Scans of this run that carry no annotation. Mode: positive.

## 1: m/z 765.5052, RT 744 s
>40%: m/z 747.4939	148.9976	639.4950	621.4873	765.5023	637.4812
10-40%: m/z 748.4974	763.4882	622.4872	640.5001	599.5049	638.4858	749.4960
<10%: m/z 467.2513	629.5143	623.4943	600.5144	469.2722	406.3216	485.2639	430.3309	101.0713	665.5515	601.5159	762.5858	167.0073	641.5099	762.4780	763.5798	265.2532	706.5751	465.2352	95.0860	483.2416	135.1182	107.0857

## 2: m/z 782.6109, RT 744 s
>40%: m/z 782.6092
10-40%: m/z 662.5518	148.9967	121.0646	780.5902	653.3846
<10%: m/z 663.5569	655.4901	693.4157	341.2049	659.5160	567.4017	527.3612	489.2339	656.4954	660.5402	122.0694	184.0740	528.3817	654.3833	638.4911	469.2657	637.4664	629.5118	505.2334	651.3685	684.4046	657.4864	763.4688	694.4069	491.2544	615.4891	664.5619	528.2823	779.5600	729.5622

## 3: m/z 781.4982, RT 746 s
>40%: m/z 662.5468	121.0650	148.9985
10-40%: m/z 663.5551	693.4158	778.5826	781.5029	653.3804	655.4813	779.5573	654.3825	779.5964	637.4755	184.0760	651.3654	664.5503	177.0292	527.3687	763.4860	567.4043	779.4614	764.4983	657.4976	659.5193	778.4741	638.4797	694.3962	341.2075	528.3666	525.3638	660.5261	505.2309	469.2713	661.5370
<10%: m/z 568.4009	652.4019

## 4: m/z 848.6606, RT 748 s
>40%: m/z 848.6591
<10%: m/z 845.6509	846.6572	844.6391	506.3615	507.3677	566.3845	831.5073	785.4762	787.4957	720.6406	508.3689	482.3161

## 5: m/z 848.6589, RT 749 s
>40%: m/z 848.6589
<10%: m/z 845.6469	846.6525	844.6480	831.5074	725.5981	566.3837	507.3684	785.4592	121.0650	784.6267	506.3628

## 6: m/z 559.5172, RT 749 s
>40%: m/z 559.5190
<10%: m/z 559.3785

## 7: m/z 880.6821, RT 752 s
>40%: m/z 880.6835
<10%: m/z 877.6362	878.6412

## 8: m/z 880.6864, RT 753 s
>40%: m/z 880.6837
<10%: m/z 880.5413

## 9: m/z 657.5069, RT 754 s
>40%: m/z 657.5032
10-40%: m/z 575.5056	654.5388
<10%: m/z 591.4916	655.5718	403.2776	597.4934	576.5085	655.5169	598.4838	381.3162

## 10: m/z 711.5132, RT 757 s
>40%: m/z 643.5291	644.5311
10-40%: m/z 645.5372
<10%: m/z 709.6038	708.5889	590.5334

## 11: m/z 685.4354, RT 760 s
>40%: m/z 685.4385	683.5204	617.5117
10-40%: m/z 618.5174
<10%: m/z 682.5688	619.5145	682.5367	623.5061

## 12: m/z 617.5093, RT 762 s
>40%: m/z 493.3879	617.5132
10-40%: m/z 539.9986	109.1024	494.3854

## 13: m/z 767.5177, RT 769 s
>40%: m/z 639.4960	765.5038	148.9977	641.5098
10-40%: m/z 640.4997	767.5196	749.5074	623.5004	750.5150	642.5143
<10%: m/z 624.5065	747.4912	601.5194	621.4866	638.4861	469.2701	748.4982	599.5068	764.4933	657.5065	602.5245	467.2529	643.5151	751.5169	441.2392	622.4912	764.5798	167.0065	325.2105	637.4899	470.2710

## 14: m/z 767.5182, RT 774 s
>40%: m/z 639.4965	765.5035	641.5112	148.9973	767.5182	749.5072	640.5001
10-40%: m/z 623.5037	642.5133	750.5155	624.5035	601.5149	467.2529	599.5038	747.4924	469.2692	325.2124	489.2328
<10%: m/z 602.5200	764.5904	657.5068	765.5933	621.4908	643.5217	764.4870	167.0082	625.5143	638.4879	319.2266	485.2609	748.4957	170.9802	600.5106	751.5178	337.2775	339.2873

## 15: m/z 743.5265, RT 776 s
>40%: m/z 148.9975	621.4854	599.5036
10-40%: m/z 622.4893	467.2538	600.5075	619.4706
<10%: m/z 617.5145	597.4874	263.2372	167.0078	485.2646	620.4720	639.4937	183.0403	615.4961	95.0858	337.2730	618.5173	601.5062	598.4913	109.1022	123.1166	573.4885

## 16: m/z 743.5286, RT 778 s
>40%: m/z 148.9976	621.4855	599.5038
10-40%: m/z 467.2535	622.4891	600.5061
<10%: m/z 263.2366	619.4684	167.0081	617.5150	639.4977	485.2638	597.4861	95.0869	337.2727	468.2581	620.4727	615.4959	601.5139	123.1172	618.5167

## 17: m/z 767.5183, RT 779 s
>40%: m/z 641.5119	767.5220	639.4929	148.9973	765.5041	749.5104	599.5029
10-40%: m/z 642.5156	640.4988	623.5000	467.2546	325.2119	489.2354	750.5104	643.5161	764.5842	764.4759	624.5037	748.4992	601.5131	747.4910	600.4999	751.5217
<10%: m/z 621.4863	765.5937	657.5078	109.1007	430.3349	490.3511	170.9819	490.2319	644.5261	337.2770	625.5070	164.9733	163.0116

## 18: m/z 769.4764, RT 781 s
>40%: m/z 769.4749
10-40%: m/z 767.5167	641.5128	599.5010	148.9965	325.2113	489.2349	640.4992	467.2537	749.5043
<10%: m/z 642.5176	766.6026	767.6010	623.4956	600.5081	766.5071	750.5139	490.2348	170.9788	326.2130	601.5148	643.5261	337.2741	602.5236	468.2590	430.3329	490.3492	624.5027	659.5141	639.5084	388.3164	708.5948	97.1026	487.2831	161.1351	433.2104

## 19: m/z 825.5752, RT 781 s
>40%: m/z 101.0720
10-40%: m/z 124.0875	573.4852
<10%: m/z 599.5019	102.0738	822.6199	125.0831	574.4990	486.3605	704.5675	823.6277	546.3746	263.2333	121.0637	128.1063	600.5098	705.5626	575.4854

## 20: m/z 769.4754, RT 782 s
>40%: m/z 769.4747
10-40%: m/z 641.5098	767.5194	599.5023	489.2361	148.9962	642.5122	749.5078
<10%: m/z 467.2506	766.5991	600.5054	640.5002	325.2085	623.5013	767.6101	766.5126	624.5029	750.5126	170.9781	490.2399	337.2707	601.5156	490.3523	639.4979	430.3307	643.5197	326.2105	468.2583	211.0117	602.5176	659.5335	263.2391	338.2728	485.2624	433.2118	469.2637

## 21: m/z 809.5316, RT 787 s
>40%: m/z 749.5090	623.5007	599.5042	148.9969	750.5101
10-40%: m/z 809.5305	624.5059	600.5052	601.5176	602.5278	87.0573	747.4932	683.5257	751.5141
<10%: m/z 625.5164	685.5372	684.5233	467.2516	183.0413	621.4869	337.2756	347.2584	135.1190	109.1026	807.5088	622.4874	642.5223	573.4872	338.2758	469.2716	807.6272	743.4757	111.0560	470.2737	329.2520	748.5049

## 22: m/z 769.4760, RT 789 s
>40%: m/z 769.4764
10-40%: m/z 325.2111
<10%: m/z 489.2356	467.2542	170.9792	767.5179	641.5107	148.9980	468.2552	767.4679	490.2386	465.2405	642.5115	323.1972	487.2213	326.2155	469.2697	327.2241	491.2445	640.5023	749.5128	433.2049	623.4995	750.5153	766.5051	767.6071

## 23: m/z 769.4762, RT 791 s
>40%: m/z 769.4753
10-40%: m/z 325.2113
<10%: m/z 489.2353	467.2525	170.9775	641.5143	491.2492	327.2229	642.5161	148.9979	469.2675	490.2403	487.2148	468.2550	465.2345	184.0765	323.1949	767.5197	326.2138	749.5051	767.4668	433.2030	640.4891	492.2628	599.5095	470.2827

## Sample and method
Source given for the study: food metagenome
Instrument: maXis
Material: food
Method: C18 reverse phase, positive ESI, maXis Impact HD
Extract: ethanol-water
Dataset: GFOP - Food - Plate1-26;28
Accession: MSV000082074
